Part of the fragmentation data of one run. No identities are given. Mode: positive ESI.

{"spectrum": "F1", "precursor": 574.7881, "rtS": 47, "peaks": [[574.7890, 111], [543.2824, 84], [498.2518, 164], [497.7525, 291], [449.2251, 82], [412.1854, 105], [355.1616, 75], [283.1407, 128], [252.1351, 161], [244.1304, 444], [226.1196, 283], [156.0856, 90], [155.0822, 1000], [147.0771, 135], [129.1030, 125], [128.0894, 104], [127.0868, 863], [70.0648, 162]]}

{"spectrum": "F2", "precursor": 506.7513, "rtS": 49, "peaks": [[506.7496, 1000], [498.7401, 70], [498.2380, 105], [484.7424, 78], [484.2397, 119], [443.7248, 44], [443.2230, 146], [442.7212, 340], [421.1998, 42], [394.1916, 36], [385.1886, 88], [244.1311, 139], [227.1004, 44], [213.1245, 37], [155.0819, 270], [147.0763, 69], [127.0872, 359], [70.0653, 65]]}

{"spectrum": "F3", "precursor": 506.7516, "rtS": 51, "peaks": [[506.7506, 1000], [498.2368, 84], [484.7449, 43], [484.2394, 73], [443.7224, 48], [443.2224, 160], [442.7226, 295], [394.1932, 44], [385.6913, 49], [385.1895, 65], [244.1311, 129], [155.0827, 306], [147.0777, 68], [129.1021, 41], [128.0908, 38], [127.0871, 429], [112.0867, 38], [70.0657, 63]]}

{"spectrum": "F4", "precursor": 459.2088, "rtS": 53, "peaks": [[433.1835, 57], [410.1668, 73], [405.1870, 136], [395.1669, 64], [382.1698, 75], [353.1468, 70], [283.1412, 57], [266.1124, 63], [244.1301, 378], [226.1195, 119], [198.1253, 62], [157.0974, 71], [155.0820, 542], [147.0772, 100], [130.0502, 61], [128.0898, 78], [127.0867, 1000], [70.0652, 290]]}

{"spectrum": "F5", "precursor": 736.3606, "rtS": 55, "peaks": [[736.3586, 1000], [728.3492, 106], [727.8494, 170], [663.8279, 100], [663.3270, 151], [608.3138, 71], [607.8128, 101], [599.7965, 82], [599.2957, 96], [585.3021, 120], [496.2623, 86], [275.1366, 69], [266.1245, 68], [258.1093, 94], [257.1260, 129], [214.1315, 125], [197.1046, 169], [110.0719, 221]]}

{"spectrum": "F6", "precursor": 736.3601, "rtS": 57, "peaks": [[736.3613, 1000], [728.3473, 103], [727.8532, 114], [663.8254, 123], [663.3187, 92], [644.0092, 127], [608.3047, 90], [607.8059, 113], [599.3013, 116], [585.2958, 136], [412.1980, 76], [275.1401, 78], [258.1120, 77], [257.1260, 109], [241.0846, 71], [214.1301, 116], [197.1030, 153], [110.0711, 219]]}

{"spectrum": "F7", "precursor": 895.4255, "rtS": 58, "peaks": [[895.4258, 1000], [878.4100, 34], [877.4122, 31], [741.3544, 57], [653.3051, 68], [652.3053, 209], [635.2820, 57], [634.2952, 57], [566.2783, 34], [565.2746, 98], [548.2489, 35], [380.1951, 67], [331.1610, 39], [323.1732, 38], [269.1627, 34], [244.1307, 105], [155.0823, 84], [127.0869, 52]]}

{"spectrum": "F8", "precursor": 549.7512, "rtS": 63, "peaks": [[477.2473, 69], [473.2164, 174], [472.7117, 251], [424.1857, 83], [266.1133, 70], [252.1353, 183], [245.1326, 155], [244.1305, 947], [227.1033, 106], [226.1212, 127], [212.1392, 60], [156.0843, 92], [155.0821, 984], [147.0768, 359], [130.0501, 104], [128.0899, 136], [127.0870, 1000], [70.0651, 203]]}

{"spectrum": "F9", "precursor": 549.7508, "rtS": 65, "peaks": [[477.2444, 68], [473.2149, 134], [472.7120, 223], [424.1872, 92], [252.1363, 226], [245.1331, 133], [244.1301, 825], [227.1035, 72], [226.1196, 110], [195.1137, 72], [156.0850, 94], [155.0817, 978], [147.0772, 293], [130.0511, 68], [128.0900, 87], [127.0872, 1000], [126.0545, 61], [70.0650, 259]]}

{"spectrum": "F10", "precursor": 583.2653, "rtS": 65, "peaks": [[558.0112, 78], [508.2513, 91], [451.2296, 60], [380.1907, 103], [358.1732, 75], [324.1179, 138], [269.1619, 64], [245.1321, 193], [244.1299, 1000], [240.1033, 55], [227.1035, 132], [226.1187, 191], [198.1238, 69], [155.0824, 397], [147.0770, 323], [130.0511, 78], [127.0873, 470], [70.0648, 128]]}

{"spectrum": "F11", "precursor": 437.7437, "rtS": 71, "peaks": [[381.2334, 151], [380.2298, 582], [312.1805, 81], [284.1819, 94], [283.1776, 546], [252.1360, 131], [245.1344, 87], [244.1305, 681], [195.1129, 126], [186.1243, 343], [155.0820, 841], [147.0771, 195], [129.1028, 402], [128.0897, 92], [127.0873, 1000], [126.0552, 193], [98.0606, 108], [70.0654, 242]]}

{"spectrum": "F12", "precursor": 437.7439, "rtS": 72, "peaks": [[381.2326, 123], [380.2302, 513], [284.1801, 107], [283.1778, 558], [252.1344, 115], [245.1333, 103], [244.1304, 731], [195.1137, 139], [186.1244, 361], [167.1178, 90], [155.0821, 831], [147.0772, 206], [129.1026, 488], [128.0898, 76], [127.0871, 1000], [126.0551, 212], [98.0602, 129], [70.0654, 331]]}

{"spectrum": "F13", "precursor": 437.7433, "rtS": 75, "peaks": [[381.2333, 118], [380.2300, 505], [284.1803, 99], [283.1775, 567], [252.1351, 107], [245.1334, 92], [244.1301, 690], [195.1136, 138], [186.1245, 346], [167.1185, 85], [155.0821, 793], [147.0771, 199], [129.1027, 462], [128.0901, 72], [127.0870, 1000], [126.0554, 206], [98.0605, 143], [70.0653, 334]]}

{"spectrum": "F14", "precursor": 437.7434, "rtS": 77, "peaks": [[381.2330, 120], [380.2298, 504], [284.1805, 93], [283.1775, 567], [252.1348, 111], [245.1331, 99], [244.1301, 726], [195.1136, 139], [186.1246, 378], [167.1190, 98], [155.0820, 835], [147.0771, 214], [129.1027, 485], [128.0897, 84], [127.0870, 1000], [126.0554, 238], [98.0604, 156], [70.0654, 366]]}

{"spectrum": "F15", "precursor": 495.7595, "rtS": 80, "peaks": [[480.2475, 75], [479.2381, 50], [419.2235, 64], [418.7246, 158], [370.6982, 104], [370.1967, 205], [365.1599, 66], [357.1881, 52], [340.1648, 62], [252.1336, 133], [244.1281, 371], [226.1200, 191], [195.1173, 65], [156.0853, 76], [155.0819, 904], [128.0900, 73], [127.0870, 1000], [70.0654, 224]]}

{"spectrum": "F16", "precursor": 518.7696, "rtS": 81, "peaks": [[477.2798, 188], [476.7478, 126], [467.7100, 124], [381.2358, 141], [380.2302, 427], [283.1771, 453], [253.1182, 417], [252.1353, 151], [244.1296, 806], [233.0945, 175], [205.0991, 448], [195.1134, 256], [155.0817, 1000], [129.1013, 176], [127.0870, 890], [126.0562, 175], [98.0594, 148], [70.0656, 283]]}

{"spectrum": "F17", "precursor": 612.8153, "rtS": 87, "peaks": [[612.8167, 303], [488.2726, 149], [487.7672, 266], [487.2645, 628], [439.2414, 227], [438.7406, 272], [390.7168, 125], [390.2122, 284], [349.1629, 127], [341.6865, 125], [253.1133, 123], [252.1098, 1000], [244.1325, 147], [234.1002, 300], [224.1159, 274], [195.1110, 127], [126.0549, 122], [110.0721, 631]]}

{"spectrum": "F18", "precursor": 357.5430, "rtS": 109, "peaks": [[255.1664, 143], [254.1616, 1000], [244.1309, 495], [237.1391, 121], [210.1721, 87], [195.1131, 541], [194.1297, 178], [193.1453, 115], [186.1239, 173], [162.1141, 171], [157.1088, 86], [151.1230, 158], [147.0783, 247], [140.0798, 88], [130.0500, 114], [129.1027, 377], [112.0866, 202], [70.0661, 303]]}

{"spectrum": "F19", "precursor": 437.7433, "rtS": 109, "peaks": [[381.2326, 183], [380.2308, 425], [283.1769, 427], [252.1360, 132], [245.1337, 104], [244.1309, 641], [227.1014, 88], [195.1122, 126], [186.1246, 325], [167.1188, 126], [155.0812, 662], [147.0766, 197], [129.1022, 454], [128.0899, 120], [127.0873, 1000], [126.0542, 341], [98.0600, 111], [70.0652, 357]]}

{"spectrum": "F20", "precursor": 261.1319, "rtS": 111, "peaks": [[261.1323, 1000], [244.1655, 27], [170.0618, 45], [167.0287, 36], [166.9778, 43], [158.9274, 36], [149.0141, 125], [131.0023, 299], [122.0720, 61], [110.0726, 31], [98.9791, 30], [70.0638, 29]]}

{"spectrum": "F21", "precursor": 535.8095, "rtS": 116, "peaks": [[535.8082, 276], [477.2845, 86], [380.2320, 93], [254.1609, 155], [245.1315, 72], [244.1299, 1000], [227.1044, 75], [225.1351, 69], [195.1149, 66], [176.1112, 106], [167.1195, 78], [162.1136, 86], [157.1088, 84], [155.0804, 82], [147.0767, 308], [130.0500, 75], [126.0550, 78], [70.0653, 93]]}

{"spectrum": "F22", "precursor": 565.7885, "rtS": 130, "peaks": [[508.2879, 443], [473.7631, 272], [473.2617, 476], [424.7361, 255], [418.7219, 253], [411.2352, 220], [376.2104, 405], [283.1413, 417], [266.1147, 652], [244.1300, 1000], [235.0826, 327], [226.1195, 387], [219.1139, 444], [207.0890, 335], [168.0767, 224], [155.0816, 265], [127.0870, 264], [70.0655, 255]]}

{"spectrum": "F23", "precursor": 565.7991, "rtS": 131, "peaks": [[557.2944, 244], [556.7940, 266], [508.2885, 647], [473.7628, 362], [473.2609, 577], [424.7364, 282], [411.2358, 375], [376.2104, 496], [283.1412, 643], [266.1139, 916], [244.1298, 1000], [226.1191, 359], [195.1129, 225], [186.0878, 268], [168.0777, 319], [155.0821, 219], [129.1029, 261], [126.0556, 286]]}

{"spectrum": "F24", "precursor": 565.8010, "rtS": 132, "peaks": [[556.7959, 200], [508.2888, 645], [473.7626, 352], [473.2613, 509], [424.7356, 293], [411.2359, 391], [376.2092, 413], [283.1413, 711], [266.1144, 911], [244.1302, 1000], [226.1192, 469], [195.1136, 209], [186.0882, 257], [168.0774, 332], [147.0769, 261], [129.1027, 259], [126.0553, 290], [70.0653, 291]]}

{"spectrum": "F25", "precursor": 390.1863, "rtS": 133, "peaks": [[385.6670, 217], [385.1676, 528], [376.6587, 213], [370.6670, 175], [357.1578, 400], [356.6585, 1000], [348.6541, 166], [348.1477, 567], [347.6534, 277], [322.1463, 168], [321.1384, 193], [315.1405, 650], [307.1299, 229], [306.1363, 264], [293.1293, 265], [284.1186, 175], [84.0445, 346], [70.0656, 319]]}

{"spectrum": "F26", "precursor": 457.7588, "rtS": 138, "peaks": [[409.2317, 196], [381.2325, 186], [380.2296, 713], [361.2076, 149], [360.7056, 290], [312.6815, 167], [312.1799, 396], [283.1773, 628], [245.1332, 142], [244.1299, 1000], [195.1135, 402], [186.1249, 274], [167.1187, 293], [147.0770, 257], [129.1027, 386], [126.0554, 634], [98.0604, 399], [70.0654, 286]]}

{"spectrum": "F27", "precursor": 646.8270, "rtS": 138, "peaks": [[644.0085, 141], [620.3102, 160], [619.8091, 164], [604.8029, 152], [508.2860, 305], [473.7631, 180], [473.2597, 337], [411.2342, 190], [312.1199, 154], [294.1084, 197], [283.1437, 184], [276.0994, 184], [266.1138, 389], [259.0718, 192], [247.0738, 192], [244.1301, 1000], [226.1200, 208], [147.0768, 186]]}

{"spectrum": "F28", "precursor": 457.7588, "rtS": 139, "peaks": [[409.2323, 152], [381.2329, 174], [380.2298, 668], [360.7059, 246], [312.6812, 140], [312.1797, 335], [284.1810, 114], [283.1772, 627], [245.1331, 135], [244.1300, 1000], [195.1136, 355], [186.1243, 339], [167.1186, 295], [147.0772, 264], [129.1026, 462], [126.0554, 658], [98.0603, 526], [70.0653, 405]]}

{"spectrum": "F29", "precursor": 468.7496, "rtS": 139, "peaks": [[468.7481, 240], [421.2254, 226], [420.7234, 417], [420.2234, 974], [389.1813, 238], [388.1956, 382], [372.1967, 485], [371.6963, 686], [323.6725, 263], [323.1709, 812], [244.1293, 363], [195.1137, 424], [167.1180, 352], [155.0825, 232], [127.0870, 207], [126.0554, 1000], [98.0603, 746], [70.0650, 803]]}

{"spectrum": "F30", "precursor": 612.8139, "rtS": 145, "peaks": [[612.8132, 797], [605.2822, 109], [584.8032, 100], [584.3038, 153], [536.2791, 95], [535.7775, 152], [467.2791, 159], [466.2768, 464], [380.1913, 91], [269.1620, 108], [254.1619, 176], [252.1342, 108], [226.1192, 135], [213.1239, 407], [155.0818, 786], [128.0898, 90], [127.0868, 1000], [70.0653, 195]]}

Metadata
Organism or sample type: Homo sapiens
Instrument: maXis
Sample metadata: treatment: after tooth brushing; material: saliva; method: Vials; time: time point 9; extract: methanol
Project: SEED - Saliva Metabolomics
Repository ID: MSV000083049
